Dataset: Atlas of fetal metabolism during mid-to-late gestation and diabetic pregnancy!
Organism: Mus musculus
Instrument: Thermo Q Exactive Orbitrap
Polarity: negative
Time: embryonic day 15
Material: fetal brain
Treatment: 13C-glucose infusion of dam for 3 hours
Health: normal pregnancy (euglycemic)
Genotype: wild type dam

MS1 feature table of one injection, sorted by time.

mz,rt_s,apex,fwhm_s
166.0453,26,2.2e4,48
166.0643,29,1.7e4,38
166.0598,36,1.9e4,58
184.9859,47,3.6e4,57
182.9343,50,1.1e5,24
166.0753,53,3.3e4,51
166.0604,53,2.1e4,34
184.9681,53,2.0e4,45
184.9295,57,2.0e4,48
194.9045,64,7.4e4,17
183.0305,64,4.7e4,13
143.9140,64,3.0e4,41
182.9298,74,4.7e4,17
166.0304,74,3.0e4,37
810.5266,84,2.0e5,18
882.5248,84,1.7e5,18
806.4939,84,1.1e5,14
865.4992,84,1.1e5,15
833.5135,84,8.9e4,12
722.5105,87,1.6e5,24
772.5254,87,1.5e5,18
857.5156,87,1.4e5,18
182.9910,87,1.1e5,28
774.5416,87,1.1e5,33
832.5104,87,9.9e4,21
760.4865,87,9.7e4,12
547.1475,87,8.4e4,12
367.3567,87,7.3e4,27
716.5206,87,7.2e4,33
714.5048,87,7.0e4,30
121.5717,87,5.4e4,18
681.2940,87,5.3e4,18
326.1460,87,5.2e4,24
750.5401,87,5.2e4,39
557.5018,87,5.1e4,12
93.6179,87,5.0e4,12
182.9466,87,4.4e4,49
86.0232,87,3.3e4,12
121.3208,90,1.7e5,18
469.2479,90,1.6e5,21
311.2942,90,1.3e5,27
265.1469,90,1.1e5,27
359.1439,90,9.3e4,15
838.5217,90,8.0e4,27
804.5735,90,8.0e4,27
91.2873,90,7.5e4,33
778.5565,90,7.2e4,24
182.8958,90,6.9e4,33
136.8211,90,6.7e4,15
637.3040,90,6.5e4,18
890.5518,90,5.3e4,24
671.4565,90,5.2e4,27
362.2358,90,4.8e4,21
87.8361,90,3.5e4,18
84.9457,90,3.2e4,15
279.2321,92,2.2e5,21
470.2549,92,2.1e5,21
788.5039,92,2.1e5,21
814.5206,92,1.9e5,30
892.5678,92,1.9e5,33
894.5817,92,1.6e5,30
485.3579,92,1.4e5,24
485.2128,92,1.2e5,24
267.0914,92,1.2e5,18
227.1087,92,1.2e5,21
88.1726,92,1.2e5,24
305.2473,92,1.2e5,18
227.2241,92,1.1e5,15
368.2612,92,9.7e4,30
248.0790,92,9.6e4,27
555.2704,92,9.1e4,24
329.2475,92,8.5e4,18
564.3420,92,7.8e4,14
341.1775,92,7.5e4,21
343.1570,92,6.9e4,15
88.0596,92,6.9e4,33
295.1225,92,6.7e4,18
313.0775,92,6.3e4,21
87.8372,92,6.2e4,24
84.9464,92,5.8e4,18
225.1847,92,5.4e4,21
395.3877,92,5.4e4,18
428.2059,92,5.1e4,24
70.8158,92,4.9e4,21
85.1704,92,4.8e4,27
227.2472,92,4.6e4,15
93.7300,92,4.4e4,15
259.2451,92,4.0e4,15
213.1845,95,2.3e5,18
329.2682,95,2.2e5,24
412.1874,95,1.9e5,21
271.2266,95,1.7e5,15
283.2122,95,1.6e5,27
298.2375,95,1.6e5,24
255.3382,95,1.6e5,21
384.3105,95,1.4e5,27
326.2686,95,1.3e5,24
401.2891,95,1.3e5,24
485.3868,95,1.2e5,24
239.0586,95,1.2e5,36
255.2206,95,1.2e5,21
244.1364,95,1.1e5,15
356.2793,95,1.1e5,24
299.2579,95,1.1e5,24
433.1533,95,1.0e5,21
400.3050,95,9.8e4,24
280.2886,95,9.6e4,18
291.1233,95,9.6e4,30
310.3105,95,9.4e4,30
896.5958,95,9.2e4,24
485.2011,95,8.8e4,18
270.2067,95,8.7e4,21
511.1473,95,8.3e4,15
90.9518,95,8.2e4,27
372.2739,95,7.2e4,18
509.2855,95,6.5e4,21
371.2788,95,6.4e4,15
776.5441,95,6.4e4,33
342.2461,95,6.3e4,27
283.2273,95,5.5e4,12
322.2376,95,5.3e4,15
241.1799,95,5.3e4,18
806.5881,95,5.2e4,36
547.4092,95,5.1e4,21
183.0096,95,4.7e4,21
267.2318,95,4.4e4,18
185.1531,98,2.3e5,15
265.1069,98,1.9e5,21
385.1644,98,1.6e5,21
70.0659,98,1.4e5,24
255.3408,98,1.1e5,27
294.2423,98,1.1e5,24
336.3259,98,1.1e5,30
763.5574,98,1.1e5,30
182.9875,98,1.0e5,58
269.1387,98,9.3e4,24
599.3178,98,9.2e4,21
524.2968,98,9.2e4,21
267.1145,98,8.6e4,15
340.2479,98,8.3e4,27
197.1532,98,7.2e4,18
293.1751,98,6.8e4,36
568.2656,98,6.0e4,18
849.6004,98,5.5e4,36
313.2372,98,5.3e4,24
182.9797,98,4.7e4,58
403.1881,98,4.7e4,18
806.5527,98,4.5e4,30
91.0632,98,4.3e4,18
839.5235,98,3.9e4,30
547.6181,98,3.6e4,18
524.2759,101,2.3e5,24
280.1356,101,2.1e5,15
500.2758,101,1.8e5,21
768.5248,101,1.4e5,36
182.9354,101,1.2e5,100
401.1587,101,1.1e5,24
211.1325,101,1.1e5,24
462.2976,101,1.1e5,21
253.1436,101,1.0e5,15
619.2860,101,9.4e4,21
198.1849,101,8.0e4,15
421.1539,101,7.4e4,21
280.1438,101,7.1e4,15
341.2684,101,6.2e4,24
341.2793,101,6.0e4,27
311.2217,101,5.7e4,18
213.1482,101,5.4e4,12
373.2580,101,5.3e4,18
285.2058,101,5.0e4,27
169.1218,101,4.7e4,30
306.2061,101,4.0e4,12
283.1908,101,3.2e4,21
310.2377,104,2.3e5,24
478.2917,104,2.0e5,24
436.2814,104,2.0e5,24
155.1061,104,1.9e5,15
308.2221,104,1.3e5,21
580.3231,104,1.0e5,18
604.3225,104,8.9e4,21
280.1993,104,5.3e4,27
278.1968,104,4.9e4,12
227.1276,104,4.6e4,24
330.2634,104,4.3e4,12
415.1384,104,4.1e4,18
138.0180,104,3.5e4,152
165.0392,107,2.1e5,18
554.3070,107,1.9e5,18
148.9509,107,1.8e5,15
409.2342,107,1.4e5,21
141.0905,107,1.1e5,21
242.1750,107,1.1e5,12
343.1898,107,1.1e5,18
326.2323,107,1.0e5,21
464.3128,107,9.6e4,21
465.1425,107,7.5e4,15
243.1590,107,5.5e4,21
213.0141,107,4.6e4,12
460.3260,107,4.2e4,15
528.2913,110,1.5e5,21
